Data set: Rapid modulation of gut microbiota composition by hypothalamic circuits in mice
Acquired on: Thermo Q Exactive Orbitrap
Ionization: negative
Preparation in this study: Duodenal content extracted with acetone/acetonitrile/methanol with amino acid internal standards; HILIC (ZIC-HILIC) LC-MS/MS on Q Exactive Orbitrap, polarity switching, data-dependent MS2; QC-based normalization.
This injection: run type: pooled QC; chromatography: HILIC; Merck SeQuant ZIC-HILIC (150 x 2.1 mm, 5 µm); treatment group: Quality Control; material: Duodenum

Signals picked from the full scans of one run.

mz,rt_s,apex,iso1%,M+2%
72.0091,724,3.3e4,-,-
345.1779,724,2.9e4,-,-
200.9535,724,2.9e4,-,-
131.0362,727,3.7e5,-,-
212.0418,727,3.4e5,-,-
185.0230,727,2.7e5,-,-
238.9943,727,1.1e5,-,-
217.0081,727,7.8e4,-,-
116.0729,727,7.6e4,-,-
239.0776,727,7.5e4,-,-
160.0625,727,5.4e4,-,-
99.0095,727,3.8e4,-,-
205.0359,727,3.7e4,-,-
666.1634,727,3.0e4,-,-
200.0185,731,1.9e5,-,-
221.9999,731,1.6e5,-,-
289.9869,731,1.0e5,-,-
205.0287,731,6.0e4,-,-
357.9744,731,5.1e4,-,-
227.0105,731,4.2e4,-,-
141.0206,731,2.6e4,-,-
153.0316,731,2.5e4,-,-
219.0991,734,6.0e5,-,-
549.1658,734,2.2e5,-,-
316.9479,734,1.9e5,-,-
142.9828,734,1.9e5,-,-
232.9250,734,8.5e4,-,-
124.0086,734,7.3e4,-,-
262.9893,734,5.3e4,-,-
265.9504,734,4.9e4,-,-
400.2788,734,4.5e4,-,-
219.9634,734,4.5e4,-,-
173.9584,734,3.7e4,-,-
211.9140,734,3.4e4,-,-
185.0132,734,3.4e4,-,-
154.9484,734,3.3e4,-,-
125.0367,734,2.8e4,-,-
359.1685,737,6.2e5,-,-
218.9638,737,5.1e5,-,-
172.9587,737,3.3e5,-,-
174.0029,737,1.0e5,-,-
126.9063,737,5.9e4,-,-
220.9608,737,4.3e4,-,-
327.2331,737,3.5e4,-,-
202.0842,740,2.7e5,-,-
317.1466,740,2.1e5,-,-
247.0936,740,1.3e5,-,-
229.0117,740,6.1e4,-,-
222.9842,740,4.6e4,-,-
296.9404,740,4.0e4,-,-
165.0315,740,3.2e4,-,-
215.0334,744,3.6e5,-,-
435.1191,744,8.2e4,-,-
135.9721,744,7.9e4,-,-
139.0048,744,5.0e4,-,-
347.0396,744,4.7e4,-,-
230.0342,747,4.8e5,-,-
91.0277,747,3.6e5,-,-
197.9638,747,1.2e5,-,-
326.9034,747,4.9e4,-,-
286.9118,747,3.7e4,-,-
208.9350,750,1.9e5,-,-
159.9730,750,1.3e5,-,-
182.9978,750,1.2e5,-,-
188.9824,750,9.6e4,-,-
91.0190,750,9.4e4,-,-
260.0495,750,6.4e4,-,-
286.9506,750,5.7e4,-,-
236.0053,750,4.3e4,-,-
514.2831,750,3.7e4,-,-
116.9085,750,3.6e4,-,-
209.9347,750,3.2e4,-,-
189.0888,750,2.8e4,-,-
235.9538,753,5.8e5,-,-
68.9958,753,4.3e5,-,-
91.0280,753,3.8e5,-,-
549.1656,753,3.7e5,24,-
300.0488,753,1.9e5,-,-
331.1259,753,5.8e4,-,-
313.9307,753,5.6e4,-,-
237.9503,753,5.1e4,-,-
300.9012,753,4.2e4,-,-
242.0760,756,4.6e5,-,-
125.0005,760,5.8e4,-,-
98.0256,760,4.9e4,-,-
163.0412,760,3.8e4,-,-
229.1559,760,3.8e4,-,-
185.0938,760,2.3e4,-,-
91.0279,763,4.0e5,-,-
182.9862,763,2.8e5,-,-
299.0262,763,1.3e5,-,-
203.0680,763,9.3e4,-,-
133.0099,763,9.2e4,-,-
203.9372,763,7.4e4,-,-
303.1310,763,5.7e4,-,-
183.0052,763,5.0e4,-,-
246.1096,766,3.4e5,-,-
451.2673,766,2.3e5,-,-
168.9821,766,3.9e4,-,-
310.9317,766,3.9e4,-,-
248.0776,766,3.2e4,-,-
232.0941,769,3.5e5,-,-
215.0334,769,1.9e5,-,-
274.1042,769,1.9e5,-,-
243.0181,769,1.9e5,-,-
154.9997,769,6.7e4,-,-
267.9526,769,6.3e4,-,-
84.0097,769,4.6e4,-,-
202.0844,769,3.7e4,-,-
229.0125,769,3.6e4,-,-
401.2913,769,3.3e4,-,-
73.0296,769,3.0e4,-,-
138.0320,769,2.5e4,-,-
549.1660,773,6.8e5,-,-
86.0001,773,3.3e5,-,-
179.0570,773,3.2e5,-,-
229.9374,773,1.4e5,-,-
403.3068,773,2.3e4,-,-
175.0733,776,5.1e5,-,-
273.0378,776,5.0e5,-,-
68.9958,776,4.0e5,-,-
133.0103,776,1.5e5,-,-
136.8644,776,1.5e5,-,-
182.9809,776,1.1e5,-,-
260.0885,776,5.2e4,-,-
186.9345,776,4.4e4,-,-
311.2231,776,3.2e4,-,-
182.9234,776,2.9e4,-,-
216.0993,779,4.8e5,-,-
115.0049,779,4.4e5,-,-
142.9762,779,2.9e5,-,-
187.9425,779,2.0e5,-,-
71.0139,779,1.9e5,-,-
301.1306,779,1.6e5,-,-
173.0100,779,1.4e5,-,-
194.9471,779,1.3e5,-,-
169.0516,779,9.3e4,-,-
268.0783,779,8.4e4,-,-
284.9157,779,5.6e4,-,-
145.0153,779,3.4e4,-,-
166.0156,779,3.4e4,-,-
156.0063,779,3.3e4,-,-
191.0204,779,3.0e4,-,-
249.9221,779,2.9e4,-,-
132.8691,782,6.4e5,-,-
131.0474,782,4.9e5,-,-
248.9220,782,3.2e5,-,-
175.0257,782,3.0e5,-,-
91.0285,782,2.4e5,-,-
232.9316,782,2.1e5,27,-
217.9922,782,1.6e5,-,-
181.9481,782,1.5e5,-,-
133.0203,782,1.2e5,-,-
90.9939,782,1.1e5,-,-
254.0154,782,9.5e4,-,-
258.9155,782,6.7e4,-,-
96.9611,782,6.5e4,-,-
88.0045,782,6.1e4,-,-
259.0220,782,6.0e4,-,-
249.9423,782,5.7e4,-,-
144.9246,782,5.3e4,-,-
194.9250,782,4.7e4,-,-
238.0206,782,4.6e4,-,-
118.9053,782,4.4e4,-,-
194.0828,782,4.2e4,-,-
125.0006,782,3.2e4,-,-
327.2334,782,3.0e4,-,-
666.1624,782,2.4e4,-,-
164.9580,786,5.4e5,-,-
134.8664,786,3.2e5,-,-
232.9444,786,1.9e5,-,-
233.0781,786,1.7e5,-,-
276.1198,786,1.5e5,-,-
159.9663,786,1.4e5,-,-
116.9299,786,1.2e5,-,-
154.9293,786,9.6e4,-,-
233.9302,786,6.9e4,-,-
254.9263,786,6.8e4,-,-
162.9835,786,6.6e4,-,-
159.0674,786,4.9e4,-,-
88.9886,786,4.7e4,-,-
115.0161,786,4.3e4,-,-
437.2516,786,4.2e4,-,-
413.1791,786,3.9e4,-,-
224.0416,786,3.7e4,-,-
245.9470,786,3.4e4,-,-
227.1408,786,2.0e4,-,-
63.9925,789,6.1e4,-,-
174.0029,789,3.2e4,-,-
265.9500,789,2.9e4,-,-
246.1095,792,3.2e5,-,-
157.9772,792,1.6e5,-,-
119.9482,792,1.3e5,-,-
202.0841,792,1.2e5,-,-
90.9940,792,1.1e5,-,-
236.9534,792,6.4e4,-,-
194.9894,792,3.6e4,-,-
322.9141,792,2.7e4,-,-
129.9770,795,3.7e5,-,-
91.0262,795,2.0e5,-,-
